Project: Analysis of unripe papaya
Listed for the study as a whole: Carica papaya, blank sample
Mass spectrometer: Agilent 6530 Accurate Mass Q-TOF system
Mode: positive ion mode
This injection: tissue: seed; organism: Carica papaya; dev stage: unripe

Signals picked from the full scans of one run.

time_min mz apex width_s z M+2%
3.58 325.067 4.9e3 5 - -
3.65 127.071 6.9e3 67 - -
3.87 270.131 9.5e3 9 1 -
3.92 116.070 6.2e3 6 1 -
4.23 127.024 5.3e3 88 - -
4.77 328.138 9.0e3 18 - -
4.84 139.038 6.4e3 12 - -
4.85 222.042 4.1e3 7 - -
4.90 369.065 5.1e3 9 - -
4.91 158.964 6.2e3 138 - -
5.13 228.157 1.0e4 14 - -
5.25 922.010 6.5e4 1 1 3
5.25 121.051 6.1e3 1 - -
5.43 120.080 3.6e4 11 - -
5.45 166.085 1.1e5 11 1 -
5.46 121.083 4.1e3 10 - -
6.48 220.115 6.0e3 13 - -
7.59 135.091 9.5e3 13 - -
7.93 158.966 5.4e3 2 - -
7.99 125.985 4.9e3 304 - -
8.09 127.023 6.6e3 264 - -
8.30 151.034 6.6e3 336 - -
8.56 84.959 4.0e3 321 - -
8.78 922.010 4.6e4 1 1 3
8.78 121.051 4.2e3 1 - -
8.88 332.102 3.9e3 3 - -
8.89 490.068 7.1e3 7 - -
8.90 761.123 5.7e3 6 - -
8.90 332.097 3.9e3 2 - -
8.92 91.054 9.1e3 24 - -
8.92 473.056 8.9e3 5 - -
8.92 169.049 2.2e4 23 - -
8.93 330.098 5.5e4 23 1 -
8.93 448.001 8.6e3 27 1 -
8.93 410.057 6.7e3 6 - -
8.94 170.044 1.1e4 20 - -
8.94 858.103 4.6e3 7 1 -
8.94 168.047 2.2e5 23 - -
8.94 433.026 7.1e3 28 - -
8.94 434.024 6.6e3 9 - -
